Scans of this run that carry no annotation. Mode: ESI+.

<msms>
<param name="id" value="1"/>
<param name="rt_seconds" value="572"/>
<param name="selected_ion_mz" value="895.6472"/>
<mz>195.036 431.172 645.626 665.585 683.622 701.616 701.645 740.548 878.596 895.640</mz>
<int>37 31 8 24 33 23 12 7 14 100</int>
</msms>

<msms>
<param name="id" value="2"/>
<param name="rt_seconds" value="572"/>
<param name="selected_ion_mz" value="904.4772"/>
<mz>460.332 542.243 542.257 574.285 689.317 689.345 721.350 872.431 872.471 904.465</mz>
<int>100 47 89 35 43 29 29 100 41 88</int>
</msms>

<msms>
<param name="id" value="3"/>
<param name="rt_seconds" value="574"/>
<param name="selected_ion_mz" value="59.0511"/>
<mz>41.041 42.016 43.020 54.012 59.050</mz>
<int>6 10 100 5 6</int>
</msms>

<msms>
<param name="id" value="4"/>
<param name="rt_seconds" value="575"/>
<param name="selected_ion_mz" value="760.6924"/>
<mz>355.301 367.310 384.326 401.351 665.594 666.616 683.601 701.616 725.507 725.574</mz>
<int>2 3 47 28 100 4 17 45 2 2</int>
</msms>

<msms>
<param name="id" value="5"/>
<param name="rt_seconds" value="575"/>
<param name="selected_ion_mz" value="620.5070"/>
<mz>109.106 289.290 419.385 419.407 437.408 493.420 493.448 511.427 567.426 585.468</mz>
<int>6 6 7 7 6 44 8 15 9 100</int>
</msms>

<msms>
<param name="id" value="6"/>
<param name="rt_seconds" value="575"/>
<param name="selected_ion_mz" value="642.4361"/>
<mz>105.068 137.135 253.212 369.231 385.296 451.354 487.335 505.333 505.357 624.443</mz>
<int>26 11 11 100 74 14 30 15 51 40</int>
</msms>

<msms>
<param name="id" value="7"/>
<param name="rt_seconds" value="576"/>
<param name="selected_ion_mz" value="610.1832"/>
<mz>159.116 266.998 281.050 298.318 355.071 375.251 395.368 413.373 575.480 610.185</mz>
<int>12 21 24 22 79 15 78 100 28 29</int>
</msms>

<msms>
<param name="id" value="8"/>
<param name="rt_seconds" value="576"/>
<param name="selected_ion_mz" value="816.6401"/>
<mz>89.060 427.344 469.440 547.312 745.532 763.499 763.528 763.646 781.530 781.613</mz>
<int>17 49 39 56 49 49 49 33 100 17</int>
</msms>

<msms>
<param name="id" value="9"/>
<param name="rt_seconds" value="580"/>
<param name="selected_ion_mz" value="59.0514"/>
<mz>41.042 42.014 43.020 44.027 59.052</mz>
<int>4 12 100 2 3</int>
</msms>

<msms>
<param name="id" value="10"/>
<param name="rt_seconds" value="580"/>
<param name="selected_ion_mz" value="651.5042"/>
<mz>86.098 132.102 203.137 421.382 449.370 467.382 538.408 538.427 550.628 651.496</mz>
<int>33 17 45 39 48 18 15 27 100 68</int>
</msms>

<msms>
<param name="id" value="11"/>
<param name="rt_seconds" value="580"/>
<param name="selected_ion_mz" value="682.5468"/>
<mz>217.155 364.359 365.363 381.382 382.387 449.368 566.448 646.630 664.644 665.521</mz>
<int>6 4 7 8 22 6 6 100 30 18</int>
</msms>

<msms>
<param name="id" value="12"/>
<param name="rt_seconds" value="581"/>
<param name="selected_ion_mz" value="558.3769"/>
<mz>123.119 149.099 151.111 373.231 373.243 373.252 375.251 523.415 540.443 540.476</mz>
<int>12 5 39 41 22 16 100 10 15 15</int>
</msms>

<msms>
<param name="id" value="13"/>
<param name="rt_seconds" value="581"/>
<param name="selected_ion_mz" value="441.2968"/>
<mz>87.046 95.085 107.087 135.115 161.126 163.154 217.197 423.364 441.293</mz>
<int>5 3 1 6 3 5 8 24 100</int>
</msms>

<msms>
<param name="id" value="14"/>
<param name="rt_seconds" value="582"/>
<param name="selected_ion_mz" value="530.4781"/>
<mz>81.072 341.302 397.353 403.386 477.426 495.408 495.417 495.448 512.399 513.370</mz>
<int>18 38 13 54 69 10 20 100 10 15</int>
</msms>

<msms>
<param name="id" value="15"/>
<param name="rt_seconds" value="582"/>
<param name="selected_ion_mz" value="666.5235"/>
<mz>381.382 382.389 384.320 385.341 401.348 402.358 631.470 648.636 648.660 666.516</mz>
<int>26 32 22 22 24 28 39 100 51 48</int>
</msms>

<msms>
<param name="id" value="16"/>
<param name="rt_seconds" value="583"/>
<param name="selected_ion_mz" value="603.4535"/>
<mz>60.084 97.101 119.051 171.174 177.125 263.171 291.208 293.211 585.429 603.457</mz>
<int>3 2 3 2 10 4 3 11 8 100</int>
</msms>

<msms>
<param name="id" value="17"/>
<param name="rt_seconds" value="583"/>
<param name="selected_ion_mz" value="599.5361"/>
<mz>309.241 311.261 312.259 397.343 490.433 546.462 564.471 564.512 581.490 581.544</mz>
<int>37 33 84 32 26 92 100 25 35 44</int>
</msms>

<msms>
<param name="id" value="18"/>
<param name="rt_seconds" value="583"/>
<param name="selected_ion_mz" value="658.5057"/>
<mz>358.317 359.310 384.330 385.329 605.512 623.441 623.484 640.578 640.604 658.510</mz>
<int>76 81 63 42 53 100 80 81 88 75</int>
</msms>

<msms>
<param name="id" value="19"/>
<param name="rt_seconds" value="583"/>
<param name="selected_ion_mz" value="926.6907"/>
<mz>333.248 465.357 579.499 827.616 841.620 873.578 873.605 873.641 891.692 926.685</mz>
<int>15 11 15 17 99 14 15 51 11 100</int>
</msms>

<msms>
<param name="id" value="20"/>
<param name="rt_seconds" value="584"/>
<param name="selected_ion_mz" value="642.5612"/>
<mz>105.070 111.043 129.055 385.297 505.349 519.323 579.498 589.477 607.491 625.408</mz>
<int>74 4 5 12 13 6 10 7 10 100</int>
</msms>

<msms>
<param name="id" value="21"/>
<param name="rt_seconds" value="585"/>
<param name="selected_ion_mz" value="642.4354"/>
<mz>105.071 385.298 423.361 505.349 579.489 589.494 607.532 624.554 625.405 642.436</mz>
<int>81 15 5 8 6 7 5 9 100 8</int>
</msms>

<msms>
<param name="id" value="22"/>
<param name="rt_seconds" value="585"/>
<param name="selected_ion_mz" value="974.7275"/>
<mz>607.550 693.554 704.640 711.561 859.676 859.711 877.688 885.690 903.688 921.670</mz>
<int>27 27 91 52 57 30 100 24 52 56</int>
</msms>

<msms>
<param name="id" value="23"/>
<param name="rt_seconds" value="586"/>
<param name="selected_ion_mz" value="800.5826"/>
<mz>338.346 403.361 445.370 461.323 463.378 665.611 701.627 722.586 733.520 800.586</mz>
<int>41 20 23 82 27 26 25 31 14 100</int>
</msms>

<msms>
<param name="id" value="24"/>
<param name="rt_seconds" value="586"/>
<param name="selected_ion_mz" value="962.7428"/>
<mz>105.071 385.291 625.311 625.361 625.385 625.416 625.450 962.751</mz>
<int>22 6 7 5 9 100 7 14</int>
</msms>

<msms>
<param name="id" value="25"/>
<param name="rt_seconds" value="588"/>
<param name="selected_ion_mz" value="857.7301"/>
<mz>411.362 429.374 430.380 677.590 821.733</mz>
<int>10 100 3 3 3</int>
</msms>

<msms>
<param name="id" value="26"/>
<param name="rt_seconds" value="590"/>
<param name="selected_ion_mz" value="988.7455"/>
<mz>347.257 589.449 602.453 725.573 755.662 773.668 873.691 891.703 935.675 988.742</mz>
<int>72 54 56 100 64 45 49 100 50 57</int>
</msms>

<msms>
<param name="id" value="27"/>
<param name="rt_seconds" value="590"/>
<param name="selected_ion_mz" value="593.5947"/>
<mz>121.105 125.135 256.260 265.253 282.277 312.323 312.348 338.339 575.507 576.472</mz>
<int>7 4 17 7 35 100 3 5 10 5</int>
</msms>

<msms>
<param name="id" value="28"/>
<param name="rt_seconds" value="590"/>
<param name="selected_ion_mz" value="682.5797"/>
<mz>100.114 312.328 364.360 365.362 381.383 382.388 646.630 664.642</mz>
<int>4 6 4 5 20 22 100 29</int>
</msms>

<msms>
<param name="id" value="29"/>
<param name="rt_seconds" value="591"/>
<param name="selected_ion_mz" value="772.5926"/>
<mz>80.052 86.098 245.187 381.387 421.385 449.377 467.386 580.453 580.477 693.551</mz>
<int>11 13 40 9 8 29 11 10 18 100</int>
</msms>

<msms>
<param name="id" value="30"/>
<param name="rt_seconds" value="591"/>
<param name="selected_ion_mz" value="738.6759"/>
<mz>86.097 245.187 312.326 421.374 427.355 449.376 467.377 580.465 693.555 721.568</mz>
<int>23 63 90 26 73 35 23 44 100 32</int>
</msms>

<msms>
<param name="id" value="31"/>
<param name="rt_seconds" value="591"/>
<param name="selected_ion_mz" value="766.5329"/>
<mz>74.096 339.359 405.345 423.356 429.369 551.444 569.443 730.623 749.519 766.525</mz>
<int>12 11 9 10 100 7 51 13 11 74</int>
</msms>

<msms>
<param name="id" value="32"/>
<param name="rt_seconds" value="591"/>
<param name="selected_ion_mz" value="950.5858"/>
<mz>429.297 623.420 639.441 716.532 789.518 821.476 888.552 888.586 906.619 950.595</mz>
<int>39 34 24 28 28 32 30 100 23 77</int>
</msms>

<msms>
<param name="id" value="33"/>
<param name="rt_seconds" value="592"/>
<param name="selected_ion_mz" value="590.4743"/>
<mz>133.082 173.080 201.116 373.188 555.473 572.430 573.288 573.481 574.295 590.476</mz>
<int>12 12 24 35 11 75 93 14 11 100</int>
</msms>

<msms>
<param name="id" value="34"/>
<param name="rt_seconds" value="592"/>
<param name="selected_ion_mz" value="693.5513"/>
<mz>86.098 227.176 245.188 358.267 421.378 449.372 467.377 580.451 580.476 693.557</mz>
<int>47 20 100 14 39 82 14 14 41 98</int>
</msms>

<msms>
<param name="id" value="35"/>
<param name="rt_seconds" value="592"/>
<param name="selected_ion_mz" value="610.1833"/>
<mz>221.085 266.993 281.052 341.274 355.071 415.026 424.373 575.430 592.536 610.183</mz>
<int>35 47 50 28 100 24 21 24 39 86</int>
</msms>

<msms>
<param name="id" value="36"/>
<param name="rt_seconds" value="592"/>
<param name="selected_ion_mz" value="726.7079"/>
<mz>312.326 364.355 381.381 645.594 645.625 663.636 663.659 681.640 681.671 708.606</mz>
<int>12 14 34 17 100 25 9 63 29 16</int>
</msms>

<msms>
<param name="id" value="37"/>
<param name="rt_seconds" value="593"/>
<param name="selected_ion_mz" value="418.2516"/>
<mz>46.068 101.059 111.040 119.045 129.052 183.101 201.111 311.152 401.211 401.220</mz>
<int>30 23 11 15 70 14 90 18 20 100</int>
</msms>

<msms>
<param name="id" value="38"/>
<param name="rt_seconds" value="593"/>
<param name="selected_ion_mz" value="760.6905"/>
<mz>131.086 355.296 384.326 401.353 665.595 666.586 683.613 701.568 701.615 702.624</mz>
<int>2 9 54 27 100 3 18 3 42 2</int>
</msms>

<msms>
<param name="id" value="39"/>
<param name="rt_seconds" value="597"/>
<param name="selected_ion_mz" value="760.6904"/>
<mz>355.300 384.324 401.354 665.599 683.613 701.609 723.599 760.680</mz>
<int>4 26 30 100 16 42 60 11</int>
</msms>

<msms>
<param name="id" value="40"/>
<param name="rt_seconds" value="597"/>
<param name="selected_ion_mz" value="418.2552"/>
<mz>46.068 83.049 83.052 101.061 111.045 129.056 183.103 201.113 311.158 401.222</mz>
<int>27 6 6 16 31 50 20 100 15 99</int>
</msms>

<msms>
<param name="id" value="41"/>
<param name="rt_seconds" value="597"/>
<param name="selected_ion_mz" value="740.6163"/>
<mz>381.383 381.415 645.618 645.653 663.630 681.618 681.647 687.541 704.616 705.573</mz>
<int>16 7 100 16 33 15 68 5 12 24</int>
</msms>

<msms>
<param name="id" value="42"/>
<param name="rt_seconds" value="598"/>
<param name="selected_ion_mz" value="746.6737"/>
<mz>355.296 384.327 401.355 665.595 666.620 683.603 701.617 702.620 723.598 746.667</mz>
<int>4 35 31 100 4 24 53 4 51 8</int>
</msms>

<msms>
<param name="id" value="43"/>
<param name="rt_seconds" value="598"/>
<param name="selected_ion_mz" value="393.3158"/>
<mz>69.072 107.084 143.084 145.106 155.084 173.096 292.191 307.229 376.253 393.311</mz>
<int>9 7 11 8 10 100 6 8 9 74</int>
</msms>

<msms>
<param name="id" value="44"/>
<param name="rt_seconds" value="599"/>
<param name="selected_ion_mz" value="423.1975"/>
<mz>81.071 119.083 133.065 147.085 423.203</mz>
<int>5 2 18 5 100</int>
</msms>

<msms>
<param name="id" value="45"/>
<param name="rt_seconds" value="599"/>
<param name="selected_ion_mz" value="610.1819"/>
<mz>221.083 267.002 281.050 353.240 355.070 575.459 592.501 592.528 593.463 610.182</mz>
<int>29 19 18 16 100 68 18 14 54 59</int>
</msms>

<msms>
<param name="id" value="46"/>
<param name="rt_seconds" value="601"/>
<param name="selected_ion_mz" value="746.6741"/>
<mz>355.297 367.302 384.326 401.356 665.597 683.608 701.611 711.642 729.631 746.664</mz>
<int>5 4 36 32 100 19 48 3 4 3</int>
</msms>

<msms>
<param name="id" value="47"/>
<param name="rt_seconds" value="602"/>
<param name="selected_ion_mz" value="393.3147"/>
<mz>69.071 183.115 209.131 211.144 224.155 253.157 267.173 268.180 269.188 393.311</mz>
<int>14 5 7 5 5 24 8 93 8 100</int>
</msms>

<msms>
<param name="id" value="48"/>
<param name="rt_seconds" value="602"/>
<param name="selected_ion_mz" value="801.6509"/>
<mz>268.175 393.317 401.346 402.343 666.598 684.611 702.601 702.636 723.596</mz>
<int>2 44 2 3 11 3 2 4 100</int>
</msms>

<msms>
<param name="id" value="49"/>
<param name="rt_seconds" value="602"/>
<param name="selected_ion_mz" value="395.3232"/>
<mz>69.072 109.104 156.089 187.144 193.095 225.150 268.173 269.186 270.187 311.224</mz>
<int>17 14 11 14 11 15 23 100 42 21</int>
</msms>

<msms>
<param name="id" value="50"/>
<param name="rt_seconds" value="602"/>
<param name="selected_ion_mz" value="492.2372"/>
<mz>105.069 107.050 121.065 133.064 145.064 159.080 163.075 189.094 207.100 492.232</mz>
<int>28 30 15 32 26 15 58 18 15 100</int>
</msms>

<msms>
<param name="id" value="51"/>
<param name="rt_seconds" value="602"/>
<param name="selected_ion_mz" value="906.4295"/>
<mz>601.258 744.586 789.469 789.504 871.611 889.343 889.380 889.415 890.395 906.424</mz>
<int>100 5 9 4 5 6 31 39 3 3</int>
</msms>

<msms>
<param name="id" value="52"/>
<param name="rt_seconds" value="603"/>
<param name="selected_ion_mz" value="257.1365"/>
<mz>58.075 88.076 121.066</mz>
<int>32 100 23</int>
</msms>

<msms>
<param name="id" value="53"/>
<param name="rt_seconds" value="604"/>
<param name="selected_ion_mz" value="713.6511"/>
<mz>105.070 381.388 384.332 401.346 414.366 646.639 677.575 677.601 695.617 713.655</mz>
<int>26 20 35 23 15 19 23 30 100 91</int>
</msms>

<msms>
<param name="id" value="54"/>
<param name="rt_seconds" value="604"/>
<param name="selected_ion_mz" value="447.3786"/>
<mz>71.087 85.101 121.029 141.167 149.024 165.093 167.037 343.013 429.358 430.362</mz>
<int>8 16 4 4 100 5 10 5 14 6</int>
</msms>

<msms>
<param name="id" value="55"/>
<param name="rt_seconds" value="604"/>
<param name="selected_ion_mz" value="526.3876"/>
<mz>80.051 83.089 91.056 121.099 491.440 508.465</mz>
<int>100 3 4 2 10 10</int>
</msms>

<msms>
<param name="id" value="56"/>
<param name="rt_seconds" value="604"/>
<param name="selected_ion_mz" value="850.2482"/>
<mz>267.001 281.051 341.019 355.070 371.102 429.089 445.121 705.577 815.200 850.250</mz>
<int>14 25 30 100 48 35 27 14 12 43</int>
</msms>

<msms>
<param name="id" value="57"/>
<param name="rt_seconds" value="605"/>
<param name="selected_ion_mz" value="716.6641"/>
<mz>358.311 375.337 384.327 401.353 639.580 644.581 657.588 663.577 680.630 681.593</mz>
<int>40 17 37 25 100 5 46 6 4 6</int>
</msms>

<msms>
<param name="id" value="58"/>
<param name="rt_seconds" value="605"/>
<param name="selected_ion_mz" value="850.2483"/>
<mz>267.000 281.054 341.019 355.072 371.100 429.090 445.121 503.110 815.204 850.251</mz>
<int>18 27 31 100 62 32 33 12 26 38</int>
</msms>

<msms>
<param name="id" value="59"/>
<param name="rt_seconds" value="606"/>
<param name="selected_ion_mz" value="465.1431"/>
<mz>73.047 147.064 149.023 149.058 207.038 281.051 343.018 344.013 432.085 448.129</mz>
<int>47 70 25 36 29 27 94 57 100 79</int>
</msms>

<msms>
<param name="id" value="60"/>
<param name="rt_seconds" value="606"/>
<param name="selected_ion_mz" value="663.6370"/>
<mz>100.112 117.143 364.355 381.382 645.567 645.577 645.626 645.683 646.609 663.634</mz>
<int>5 4 14 52 3 3 100 4 3 57</int>
</msms>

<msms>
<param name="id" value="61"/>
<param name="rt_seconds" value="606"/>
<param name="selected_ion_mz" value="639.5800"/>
<mz>356.375 357.375 358.309 375.336 381.383 382.383 383.390 384.326 401.348 621.613</mz>
<int>16 10 29 14 7 14 11 20 11 100</int>
</msms>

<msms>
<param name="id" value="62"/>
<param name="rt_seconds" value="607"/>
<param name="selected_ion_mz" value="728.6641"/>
<mz>355.300 381.385 384.328 401.351 647.636 665.593 683.596 683.650 693.561 728.659</mz>
<int>3 5 31 27 7 100 34 12 6 10</int>
</msms>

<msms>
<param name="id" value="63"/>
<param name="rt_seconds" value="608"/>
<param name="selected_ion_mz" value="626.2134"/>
<mz>267.001 281.055 355.072 429.081 573.478 573.512 585.411 590.518 591.486 608.556</mz>
<int>56 61 73 49 65 57 100 57 80 64</int>
</msms>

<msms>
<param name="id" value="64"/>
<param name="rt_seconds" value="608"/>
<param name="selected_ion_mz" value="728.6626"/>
<mz>355.301 384.324 386.349 401.352 647.644 665.597 666.609 683.610 692.608 728.661</mz>
<int>5 43 3 38 3 100 3 36 3 10</int>
</msms>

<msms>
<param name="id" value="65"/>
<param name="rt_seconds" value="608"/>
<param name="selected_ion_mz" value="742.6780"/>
<mz>355.297 384.326 401.354 647.612 647.638 665.591 683.582 683.616 707.513 742.687</mz>
<int>6 50 29 5 7 100 10 29 4 20</int>
</msms>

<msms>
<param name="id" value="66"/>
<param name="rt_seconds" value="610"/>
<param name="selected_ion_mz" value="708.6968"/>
<mz>100.111 364.362 381.383 409.402 645.631 663.613 663.636 663.666 690.581 690.597</mz>
<int>9 16 58 10 100 14 15 35 14 9</int>
</msms>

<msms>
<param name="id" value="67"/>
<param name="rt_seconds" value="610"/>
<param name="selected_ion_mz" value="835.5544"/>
<mz>164.085 381.363 381.393 671.521 689.538 708.567 708.599 708.634 773.635 835.563</mz>
<int>3 5 2 16 3 7 23 5 9 100</int>
</msms>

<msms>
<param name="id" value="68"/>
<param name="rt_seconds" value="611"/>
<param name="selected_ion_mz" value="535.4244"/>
<mz>94.068 173.081 221.086 248.199 281.050 290.251 326.970 332.295 518.212 535.423</mz>
<int>6 7 7 54 8 40 6 100 5 74</int>
</msms>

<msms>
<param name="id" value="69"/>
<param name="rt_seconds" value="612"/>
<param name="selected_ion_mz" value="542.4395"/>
<mz>89.062 140.073 292.229 371.228 488.413 489.470 507.482 525.404 525.426 542.435</mz>
<int>8 10 7 10 22 9 9 19 12 100</int>
</msms>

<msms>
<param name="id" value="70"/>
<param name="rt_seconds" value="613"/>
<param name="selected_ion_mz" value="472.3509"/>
<mz>71.088 100.110 431.297 431.326</mz>
<int>4 16 4 100</int>
</msms>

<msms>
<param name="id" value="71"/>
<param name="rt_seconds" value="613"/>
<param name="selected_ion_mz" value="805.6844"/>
<mz>81.070 83.088 109.099 121.065 179.185 193.196 207.210 313.250 397.346 409.350</mz>
<int>4 13 5 19 4 5 7 8 75 100</int>
</msms>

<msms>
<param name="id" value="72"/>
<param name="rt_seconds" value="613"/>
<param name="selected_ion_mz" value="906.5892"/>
<mz>399.258 481.313 605.426 623.430 673.475 789.492 821.505 839.512 839.537 906.584</mz>
<int>4 6 9 24 6 47 8 5 11 100</int>
</msms>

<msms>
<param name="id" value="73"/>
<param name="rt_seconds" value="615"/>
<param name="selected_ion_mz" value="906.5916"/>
<mz>481.311 623.429 655.465 673.474 771.499 789.490 821.509 839.526 871.541 906.593</mz>
<int>8 36 7 11 8 66 7 14 5 100</int>
</msms>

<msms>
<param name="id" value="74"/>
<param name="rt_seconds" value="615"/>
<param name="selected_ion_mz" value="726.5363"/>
<mz>119.083 364.357 381.382 528.464 564.491 645.624 663.631 681.461 681.646 708.606</mz>
<int>16 15 47 11 12 100 39 26 93 15</int>
</msms>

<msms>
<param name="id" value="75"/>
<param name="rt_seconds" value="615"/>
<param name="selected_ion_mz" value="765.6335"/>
<mz>133.065 309.220 381.402 645.634 665.597 721.588 726.610 747.549 748.587 765.634</mz>
<int>12 18 20 70 13 14 31 48 100 38</int>
</msms>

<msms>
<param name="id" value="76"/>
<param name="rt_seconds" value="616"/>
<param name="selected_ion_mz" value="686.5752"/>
<mz>165.089 385.326 386.342 387.347 402.350 403.367 404.371 609.488 668.612 669.630</mz>
<int>9 17 25 25 13 11 10 24 100 20</int>
</msms>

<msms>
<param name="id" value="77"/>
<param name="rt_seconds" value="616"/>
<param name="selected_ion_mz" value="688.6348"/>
<mz>372.326 384.328 387.348 389.353 401.352 653.570 653.598 670.618 671.604 688.639</mz>
<int>50 28 18 26 37 26 100 17 55 61</int>
</msms>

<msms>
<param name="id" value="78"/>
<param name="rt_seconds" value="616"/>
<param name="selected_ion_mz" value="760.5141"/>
<mz>80.050 119.085 355.303 384.324 401.352 665.595 681.461 683.605 701.617 760.512</mz>
<int>4 3 4 39 29 100 9 32 68 2</int>
</msms>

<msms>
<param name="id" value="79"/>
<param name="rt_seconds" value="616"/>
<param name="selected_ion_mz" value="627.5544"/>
<mz>109.104 135.116 165.091 519.502 555.509 573.523 591.547 592.510 609.503 609.558</mz>
<int>11 17 25 17 100 71 22 43 20 24</int>
</msms>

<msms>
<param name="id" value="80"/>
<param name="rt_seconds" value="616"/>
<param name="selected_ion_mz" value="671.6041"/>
<mz>105.069 283.277 372.323 384.322 386.338 389.350 401.358 635.593 649.544 653.596</mz>
<int>4 11 31 34 6 8 4 5 3 100</int>
</msms>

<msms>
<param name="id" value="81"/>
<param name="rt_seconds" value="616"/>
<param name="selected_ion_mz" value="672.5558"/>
<mz>165.093 282.280 372.324 373.321 390.357 609.485 618.554 636.570 636.599 654.601</mz>
<int>20 11 27 12 10 43 16 11 18 100</int>
</msms>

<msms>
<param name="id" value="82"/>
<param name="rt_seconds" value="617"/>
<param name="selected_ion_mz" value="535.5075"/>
<mz>147.072 173.079 248.195 248.206 265.022 281.049 281.060 290.245 341.031 519.137</mz>
<int>31 17 33 15 40 100 49 22 18 30</int>
</msms>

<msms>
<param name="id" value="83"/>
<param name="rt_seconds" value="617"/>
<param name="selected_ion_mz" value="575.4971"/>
<mz>109.101 191.109 195.034 575.505</mz>
<int>2 1 6 100</int>
</msms>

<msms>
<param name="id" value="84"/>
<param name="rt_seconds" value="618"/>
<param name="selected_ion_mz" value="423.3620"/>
<mz>55.055 95.081 105.071 107.047 108.055 133.064 177.160 423.362</mz>
<int>8 21 11 6 23 25 7 100</int>
</msms>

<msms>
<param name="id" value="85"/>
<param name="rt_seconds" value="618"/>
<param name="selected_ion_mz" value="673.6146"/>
<mz>165.090 300.292 384.319 386.341 429.366 637.591 639.573 655.600 655.636 673.621</mz>
<int>10 10 28 12 9 54 53 49 25 100</int>
</msms>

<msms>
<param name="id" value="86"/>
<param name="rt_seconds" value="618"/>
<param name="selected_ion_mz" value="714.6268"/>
<mz>384.324 386.341 415.373 669.619 678.596 678.631 679.608 696.612 697.668 714.617</mz>
<int>13 21 14 20 30 19 19 100 13 69</int>
</msms>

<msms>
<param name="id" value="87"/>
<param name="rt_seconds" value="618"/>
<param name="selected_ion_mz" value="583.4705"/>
<mz>81.070 97.104 147.079 383.324 411.362 547.499 547.550 565.459 565.511 565.548</mz>
<int>6 4 3 5 100 10 6 6 34 10</int>
</msms>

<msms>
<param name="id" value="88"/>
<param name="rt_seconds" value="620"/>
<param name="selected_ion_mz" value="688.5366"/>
<mz>364.272 387.346 547.487 652.575 653.598 670.506 670.534 670.615 671.589 671.606</mz>
<int>20 24 15 28 100 19 47 27 30 18</int>
</msms>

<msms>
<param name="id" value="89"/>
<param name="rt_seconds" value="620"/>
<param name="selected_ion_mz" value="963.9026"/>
<mz>364.334 381.375 645.626 772.542 772.571 772.594 927.828 945.892 945.915</mz>
<int>14 2 100 62 19 11 13 42 6</int>
</msms>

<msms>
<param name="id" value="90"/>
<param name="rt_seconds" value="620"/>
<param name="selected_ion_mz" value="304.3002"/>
<mz>58.069 91.054 111.116 185.114 212.233 220.158 304.297</mz>
<int>11 89 4 4 43 8 100</int>
</msms>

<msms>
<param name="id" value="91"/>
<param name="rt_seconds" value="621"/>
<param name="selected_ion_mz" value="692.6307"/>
<mz>121.065 161.095 165.161 267.013 393.284 411.361 477.362 505.351 512.468 692.628</mz>
<int>32 13 14 6 7 100 8 11 27 40</int>
</msms>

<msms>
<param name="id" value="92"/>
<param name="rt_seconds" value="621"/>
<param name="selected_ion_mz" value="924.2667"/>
<mz>266.998 281.049 341.017 355.068 371.100 411.366 429.088 445.120 889.229 924.264</mz>
<int>11 18 31 96 71 12 73 39 27 100</int>
</msms>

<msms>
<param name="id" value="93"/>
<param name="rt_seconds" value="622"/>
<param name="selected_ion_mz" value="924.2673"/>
<mz>266.999 281.050 297.081 341.017 355.069 371.101 429.087 445.116 503.107 924.261</mz>
<int>16 25 10 39 100 73 69 43 13 83</int>
</msms>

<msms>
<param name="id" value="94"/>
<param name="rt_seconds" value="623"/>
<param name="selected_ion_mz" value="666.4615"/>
<mz>381.383 382.393 383.401 384.400 439.200 495.268 551.327 607.381 648.645 666.459</mz>
<int>9 17 10 16 22 69 38 57 100 76</int>
</msms>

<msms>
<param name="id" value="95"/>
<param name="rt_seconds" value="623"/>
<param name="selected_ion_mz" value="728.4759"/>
<mz>122.097 384.329 386.339 401.352 647.614 665.599 683.596 693.597 710.632 728.473</mz>
<int>65 41 15 40 17 100 42 16 15 14</int>
</msms>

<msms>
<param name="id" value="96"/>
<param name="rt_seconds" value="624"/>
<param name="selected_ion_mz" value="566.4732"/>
<mz>85.099 93.072 95.082 107.048 152.110 195.032 278.246 395.173 548.517 566.470</mz>
<int>4 4 5 6 7 5 9 5 6 100</int>
</msms>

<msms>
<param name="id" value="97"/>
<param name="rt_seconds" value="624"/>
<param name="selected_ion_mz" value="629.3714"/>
<mz>327.072 383.139 439.202 495.255 551.343 576.500 579.542 593.588 611.574 629.367</mz>
<int>2 5 16 11 6 3 2 2 2 100</int>
</msms>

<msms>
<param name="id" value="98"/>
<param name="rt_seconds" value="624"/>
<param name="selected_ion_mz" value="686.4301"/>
<mz>80.051 384.333 385.334 386.346 387.344 403.375 495.265 607.386 668.613 669.625</mz>
<int>23 9 15 18 27 9 15 10 100 20</int>
</msms>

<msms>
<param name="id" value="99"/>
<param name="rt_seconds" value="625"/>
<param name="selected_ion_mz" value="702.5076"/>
<mz>384.326 385.330 386.342 401.354 402.358 403.369 666.600 667.610 684.608 685.623</mz>
<int>25 15 30 21 8 12 25 100 3 25</int>
</msms>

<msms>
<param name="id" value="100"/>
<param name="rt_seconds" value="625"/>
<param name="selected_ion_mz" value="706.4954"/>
<mz>384.330 385.329 386.343 667.612 670.603 671.621 689.457 689.488 689.643 706.491</mz>
<int>88 41 100 22 15 16 16 14 18 18</int>
</msms>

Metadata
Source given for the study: unidentified soil organisms
MS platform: TripleTOF 5600
Material: soil
Method: positive mode, TripleTOF 5600
Project: Nitrogen deposition soil samples
Keywords: untargeted soil metabolomics
